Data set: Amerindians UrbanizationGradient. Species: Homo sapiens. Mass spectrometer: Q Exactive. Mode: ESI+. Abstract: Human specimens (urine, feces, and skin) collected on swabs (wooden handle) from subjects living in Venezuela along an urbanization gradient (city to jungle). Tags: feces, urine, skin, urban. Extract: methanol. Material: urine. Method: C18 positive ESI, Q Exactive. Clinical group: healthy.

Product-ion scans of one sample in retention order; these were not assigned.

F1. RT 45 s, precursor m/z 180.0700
105.0336 999
124.0395 55
135.0554 127

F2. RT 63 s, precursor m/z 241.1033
70.0655 136
84.0809 115
86.0966 58
89.0598 48
91.0542 44
95.0855 48
98.0600 59
107.0853 46
109.0284 49
127.0388 66
127.0501 54
130.0501 69
130.0860 47
133.0859 76
162.0552 134
177.0904 45
178.0863 97
181.0719 75
188.0593 45
195.1136 77
196.0965 50
201.0070 117
209.0510 86
219.0182 104
223.0922 50
223.1083 103
224.0917 50
241.1041 999

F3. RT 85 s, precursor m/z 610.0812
105.0336 67
192.0334 226
210.0441 651
228.0548 114
236.0233 627
254.0338 999
255.0369 46
272.0441 47
327.1017 241
351.0661 90
353.0815 60
397.0713 961
398.0750 75
415.0821 417

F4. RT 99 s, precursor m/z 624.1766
184.0372 999
185.0403 43
270.0738 58
287.1001 639
360.0700 182

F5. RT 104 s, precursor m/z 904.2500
142.0175 42
160.0285 62
192.0332 59
206.0491 60
236.0232 123
254.0334 43
259.0755 999
260.0542 53
260.0839 46
277.0858 708
303.0652 90
306.0287 77
321.0761 95
403.0981 82
420.1234 404
421.1103 48
464.1131 151
640.1466 244

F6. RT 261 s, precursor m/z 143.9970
56.9653 106
70.0129 143
79.0181 999
84.9599 67
88.0233 577
121.9663 96
122.0193 70

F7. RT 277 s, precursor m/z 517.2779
199.0213 50
325.1331 61
341.2458 999
342.2493 117
343.1428 53
435.1674 53
453.1809 138
517.2758 85

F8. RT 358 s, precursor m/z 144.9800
62.9296 178
103.9557 102
121.9663 999
144.9824 60

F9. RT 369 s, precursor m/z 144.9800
62.9296 174
103.9557 105
121.9663 999
144.9824 58

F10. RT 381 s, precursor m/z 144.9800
62.9296 177
103.9557 110
121.9663 999
144.9824 59

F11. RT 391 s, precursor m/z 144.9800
62.9296 166
103.9557 104
121.9664 999
144.9824 62

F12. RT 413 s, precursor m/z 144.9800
62.9296 188
103.9558 112
121.9664 999
144.9825 61

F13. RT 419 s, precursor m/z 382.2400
59.0497 127
87.0443 999

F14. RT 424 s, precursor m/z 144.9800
62.9296 174
103.9557 113
121.9664 999
144.9825 57

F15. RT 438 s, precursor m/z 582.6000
281.2952 307
282.2791 999
283.2828 95
299.3055 295
537.5390 219

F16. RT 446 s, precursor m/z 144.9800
62.9296 173
103.9557 111
121.9664 999
144.9824 54

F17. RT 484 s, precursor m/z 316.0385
105.0337 650
134.9893 80
150.9839 42
208.0059 572
209.9850 371
221.9854 170
226.0153 40
227.9958 155
231.0219 999
248.9012 63
249.0085 110

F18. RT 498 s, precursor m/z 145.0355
56.9653 45
62.9296 67
84.9600 999
97.0078 49
100.1122 56
102.9704 256
103.9559 55
120.9810 130
121.9663 421
122.0194 647
